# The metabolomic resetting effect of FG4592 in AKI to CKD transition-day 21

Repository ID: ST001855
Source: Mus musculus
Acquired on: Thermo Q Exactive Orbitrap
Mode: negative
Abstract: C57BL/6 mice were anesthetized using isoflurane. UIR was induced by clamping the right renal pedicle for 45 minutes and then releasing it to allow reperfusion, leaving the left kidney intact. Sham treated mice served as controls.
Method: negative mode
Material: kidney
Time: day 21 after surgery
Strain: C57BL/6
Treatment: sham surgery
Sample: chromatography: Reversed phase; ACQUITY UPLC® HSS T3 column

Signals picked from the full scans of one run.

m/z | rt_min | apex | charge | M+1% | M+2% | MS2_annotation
196.931 | 1.23 | 1.5e6 | - | - | - |
176.916 | 1.23 | 1.3e6 | - | - | - |
302.057 | 1.23 | 1.1e6 | - | - | - |
97.958 | 1.23 | 1.0e6 | - | - | - |
147.029 | 1.25 | 2.8e7 | 1 | 5 | 1 |
356.990 | 1.25 | 4.5e6 | - | - | - |
259.023 | 1.28 | 7.5e6 | 1 | 6 | - |
229.012 | 1.28 | 7.0e6 | 1 | 5 | - |
110.984 | 1.28 | 6.5e6 | - | - | - |
194.936 | 1.28 | 5.4e6 | - | - | - |
171.005 | 1.28 | 4.4e6 | - | - | - | C3H8O6P-
117.018 | 1.28 | 2.8e6 | 1 | 3 | - |
326.980 | 1.28 | 2.4e6 | - | - | - |
96.968 | 1.30 | 2.8e7 | - | - | - |
194.946 | 1.30 | 1.8e7 | - | - | - |
176.935 | 1.30 | 1.1e7 | - | - | - |
611.146 | 1.30 | 3.6e6 | 1 | 23 | - |
300.049 | 1.30 | 3.0e6 | - | - | - |
102.055 | 1.30 | 2.1e6 | 1 | 11 | - |
318.131 | 1.30 | 1.7e6 | - | - | - | C12H20N3O7-
196.894 | 1.30 | 1.2e6 | - | - | - |
244.023 | 1.32 | 1.4e7 | - | - | - |
183.007 | 1.32 | 6.3e6 | - | - | - |
241.059 | 1.32 | 4.4e6 | - | - | - | C6H14N2O6P-
289.116 | 1.32 | 1.5e6 | - | - | - |
258.039 | 1.32 | 1.2e6 | - | - | - |
171.040 | 1.32 | 1.2e6 | - | - | - |
368.060 | 1.32 | 1.1e6 | - | - | - |
189.051 | 1.32 | 9.7e5 | - | - | - |
146.045 | 1.34 | 6.1e8 | 1 | 6 | 1 | C5H8NO4-
128.034 | 1.34 | 6.1e7 | 1 | 3 | 1 |
132.029 | 1.34 | 5.6e7 | 1 | 4 | - | C4H6NO4-
96.968 | 1.34 | 1.5e7 | - | - | - |
425.082 | 1.34 | 1.2e7 | 1 | 13 | 6 |
298.070 | 1.34 | 1.1e7 | 1 | 8 | - |
147.042 | 1.34 | 3.0e6 | - | - | - |
182.012 | 1.34 | 1.3e6 | - | - | - |
131.034 | 1.34 | 1.3e6 | - | - | - |
112.039 | 1.34 | 1.2e6 | - | - | - |
300.040 | 1.34 | 1.1e6 | - | - | - |
140.011 | 1.34 | 1.0e6 | - | - | - |
195.050 | 1.37 | 3.8e8 | 1 | 7 | 1 |
193.035 | 1.37 | 5.4e7 | 1 | 7 | - |
135.029 | 1.37 | 1.8e7 | 1 | 5 | - |
324.094 | 1.37 | 1.8e7 | 1 | 13 | - | N-Glycolylneuraminic acid, C11H19NO10 [M-H]-
129.018 | 1.37 | 1.2e7 | 1 | 5 | - |
322.045 | 1.37 | 5.0e6 | 1 | 4 | - |
606.076 | 1.37 | 3.8e6 | 1 | 19 | - |
160.060 | 1.37 | 3.6e6 | - | - | - |
253.057 | 1.37 | 3.1e6 | - | - | - |
191.019 | 1.37 | 3.1e6 | - | - | - |
168.042 | 1.37 | 2.8e6 | - | - | - | C4H11NO4P-
290.100 | 1.37 | 2.6e6 | - | - | - |
159.029 | 1.37 | 2.4e6 | - | - | - |
429.125 | 1.37 | 2.4e6 | - | - | - |
253.050 | 1.37 | 2.0e6 | - | - | - |
191.056 | 1.37 | 2.0e6 | - | - | - |
453.076 | 1.37 | 1.6e6 | - | - | - |
387.118 | 1.37 | 1.5e6 | - | - | - | C12H24N2O10P-
113.023 | 1.37 | 1.4e6 | - | - | - |
175.024 | 1.37 | 1.1e6 | - | - | - |
87.007 | 1.37 | 1.0e6 | - | - | - |
218.066 | 1.37 | 9.8e5 | - | - | - |
158.045 | 1.37 | 9.6e5 | - | - | - |
165.039 | 1.39 | 4.5e7 | 1 | 5 | 1 |
278.088 | 1.39 | 2.3e7 | - | - | - | C10H16NO8-
308.099 | 1.39 | 7.9e6 | - | - | - |
177.040 | 1.39 | 7.6e6 | - | - | - |
221.030 | 1.39 | 6.7e6 | - | - | - | C7H9O8-
132.945 | 1.39 | 6.3e6 | - | - | - |
105.018 | 1.39 | 3.2e6 | - | - | - |
260.078 | 1.39 | 1.7e6 | - | - | - |
149.044 | 1.39 | 1.5e6 | - | - | - |
151.025 | 1.39 | 1.3e6 | - | - | - |
276.022 | 1.39 | 1.2e6 | - | - | - |
215.032 | 1.41 | 4.6e7 | - | - | - |
217.029 | 1.41 | 1.5e7 | - | - | - |
89.023 | 1.41 | 8.9e6 | - | - | - |
104.034 | 1.41 | 5.7e6 | - | - | - |
323.029 | 1.41 | 2.6e6 | - | - | - |
131.045 | 1.41 | 2.1e6 | - | - | - |
102.955 | 1.44 | 8.4e6 | - | - | - |
146.982 | 1.44 | 6.3e6 | - | - | - |
238.932 | 1.44 | 3.9e6 | - | - | - |
306.920 | 1.44 | 3.5e6 | - | - | - |
104.952 | 1.44 | 2.9e6 | - | - | - |
89.023 | 1.46 | 1.3e8 | - | - | - |
124.006 | 1.46 | 3.6e7 | - | - | - |
157.011 | 1.46 | 3.3e7 | - | - | - |
225.061 | 1.46 | 6.5e6 | 1 | 9 | 2 | C7H13O8-
145.061 | 1.46 | 4.8e6 | - | - | - |
172.022 | 1.46 | 4.5e6 | - | - | - |
213.049 | 1.46 | 2.5e6 | - | - | - |
172.985 | 1.46 | 2.2e6 | - | - | - |
126.002 | 1.46 | 1.8e6 | - | - | - |
308.961 | 1.46 | 1.7e6 | - | - | - |
376.949 | 1.46 | 1.7e6 | - | - | - |
156.027 | 1.46 | 1.4e6 | - | - | - |
170.943 | 1.46 | 1.3e6 | - | - | - |
230.065 | 1.46 | 1.1e6 | - | - | - |
248.961 | 1.48 | 2.8e7 | 1 | 4 | 2 |
316.948 | 1.48 | 1.8e7 | 1 | 6 | 2 |
186.038 | 1.48 | 7.9e6 | 1 | 6 | - |
384.936 | 1.48 | 7.5e6 | 1 | 7 | - |
118.050 | 1.48 | 6.5e6 | 1 | 6 | - | C4H8NO3-
536.885 | 1.48 | 4.8e6 | - | - | - |
145.097 | 1.48 | 4.7e6 | 1 | 6 | - |
452.924 | 1.48 | 4.5e6 | - | - | - |
604.873 | 1.48 | 3.0e6 | - | - | - |
520.911 | 1.48 | 2.4e6 | - | - | - |
213.085 | 1.48 | 2.0e6 | 1 | 10 | - |
688.834 | 1.48 | 1.5e6 | - | - | - |
130.050 | 1.48 | 1.3e6 | - | - | - |
672.860 | 1.48 | 1.2e6 | - | - | - |
588.899 | 1.48 | 1.1e6 | - | - | - |
756.822 | 1.48 | 9.5e5 | - | - | - |
112.984 | 1.50 | 9.1e7 | 1 | 2 | 1 |
180.972 | 1.50 | 1.7e7 | 1 | 3 | 2 |
332.922 | 1.50 | 1.4e7 | 1 | 4 | 5 |
264.935 | 1.50 | 1.2e7 | 1 | 5 | 6 |
400.910 | 1.50 | 9.2e6 | 1 | 7 | 7 |
468.897 | 1.50 | 7.9e6 | 1 | 7 | 7 |
484.872 | 1.50 | 5.8e6 | 1 | 8 | 14 |
348.896 | 1.50 | 5.1e6 | 1 | 5 | 13 |
196.022 | 1.50 | 4.8e6 | - | - | - |
416.884 | 1.50 | 4.7e6 | 1 | 7 | 15 |
552.859 | 1.50 | 4.5e6 | 1 | 9 | 16 |
620.847 | 1.50 | 3.0e6 | - | - | - |
500.846 | 1.50 | 2.4e6 | - | - | - |
568.833 | 1.50 | 2.3e6 | - | - | - |
636.821 | 1.50 | 2.1e6 | - | - | - |
704.809 | 1.50 | 1.5e6 | - | - | - |
171.076 | 1.50 | 1.4e6 | - | - | - |
231.098 | 1.50 | 1.2e6 | - | - | - |
128.958 | 1.52 | 1.1e7 | 1 | 2 | 8 |
179.055 | 1.52 | 8.8e6 | 1 | 6 | - |
188.092 | 1.52 | 3.9e6 | - | - | - |
196.946 | 1.52 | 3.5e6 | 1 | 3 | 8 |
280.909 | 1.52 | 2.9e6 | - | - | - |
101.023 | 1.52 | 1.9e6 | 1 | 6 | - |
161.044 | 1.52 | 1.6e6 | - | - | - |
432.858 | 1.52 | 1.4e6 | - | - | - |
119.034 | 1.52 | 1.3e6 | - | - | - |
364.870 | 1.52 | 1.0e6 | - | - | - |
162.076 | 1.55 | 1.8e7 | 1 | 7 | - | C6H12NO4-
151.060 | 1.55 | 1.8e6 | - | - | - |
297.121 | 1.55 | 1.1e6 | - | - | - |
197.066 | 1.55 | 1.0e6 | - | - | - |
241.092 | 1.57 | 8.5e6 | 1 | 9 | - |
309.080 | 1.57 | 2.2e6 | - | - | - |
249.025 | 1.57 | 2.2e6 | - | - | - |
139.983 | 1.57 | 2.1e6 | - | - | - |
306.077 | 1.57 | 1.4e6 | - | - | - |
325.054 | 1.57 | 1.3e6 | - | - | - |
393.041 | 1.57 | 9.6e5 | - | - | - |
173.103 | 1.60 | 2.5e7 | 1 | 7 | - |
131.081 | 1.60 | 4.5e6 | 1 | 5 | - | C5H11N2O2-
195.050 | 1.60 | 3.1e6 | 1 | 7 | - |
222.049 | 1.60 | 3.0e6 | - | - | - |
149.044 | 1.60 | 2.5e6 | 1 | 4 | - |
130.061 | 1.60 | 2.1e6 | - | - | - |
257.066 | 1.60 | 1.8e6 | 1 | 8 | - |
88.039 | 1.60 | 1.5e6 | - | - | - |
157.036 | 1.60 | 1.3e6 | - | - | - | C4H5N4O3-
266.088 | 1.60 | 1.0e6 | 1 | 9 | - |
154.061 | 1.62 | 2.3e7 | 1 | 6 | 1 |
114.055 | 1.62 | 3.6e6 | 1 | 6 | - |
176.092 | 1.62 | 3.2e6 | - | - | - |
141.066 | 1.62 | 1.7e6 | - | - | - |
118.050 | 1.62 | 1.1e6 | - | - | - | C4H8NO3-
128.034 | 1.65 | 3.3e6 | - | - | - |
130.050 | 1.65 | 2.9e6 | - | - | - |
103.039 | 1.65 | 2.3e6 | 1 | 5 | - | C4H7O3-
310.115 | 1.65 | 1.2e6 | - | - | - |
375.153 | 1.65 | 9.4e5 | - | - | - |
203.103 | 1.67 | 2.9e6 | - | - | - | C8H15N2O4-
256.059 | 1.67 | 2.5e6 | - | - | - |
158.977 | 1.70 | 1.2e7 | - | - | - |
148.006 | 1.70 | 6.2e6 | - | - | - |
130.982 | 1.70 | 2.3e6 | - | - | - |
198.077 | 1.70 | 2.2e6 | - | - | - | C9H12NO4-
165.039 | 1.70 | 1.5e6 | - | - | - |
145.049 | 1.72 | 1.3e7 | 1 | 6 | - |
194.103 | 1.72 | 3.9e6 | 1 | 7 | - |
188.092 | 1.72 | 3.5e6 | - | - | - |
173.092 | 1.72 | 3.2e6 | - | - | - |
201.087 | 1.72 | 2.4e6 | - | - | - | C8H13N2O4-
168.077 | 1.72 | 2.3e6 | - | - | - |
180.102 | 1.72 | 1.5e6 | - | - | - |
174.076 | 1.72 | 1.5e6 | - | - | - |
125.017 | 1.75 | 4.5e7 | 1 | 5 | 4 | C5H5N2S-
228.081 | 1.75 | 2.1e7 | 1 | 10 | - |
169.007 | 1.75 | 3.2e6 | - | - | - | C6H5N2O2S-
98.005 | 1.75 | 2.5e6 | 1 | 15 | - |
342.062 | 1.75 | 1.9e6 | - | - | - |
296.069 | 1.75 | 1.4e6 | - | - | - |
89.023 | 1.77 | 6.7e6 | - | - | - |
178.017 | 1.77 | 1.4e6 | - | - | - | C5H8NO4S-
130.050 | 1.77 | 1.2e6 | - | - | - |
282.988 | 1.77 | 9.9e5 | - | - | - |
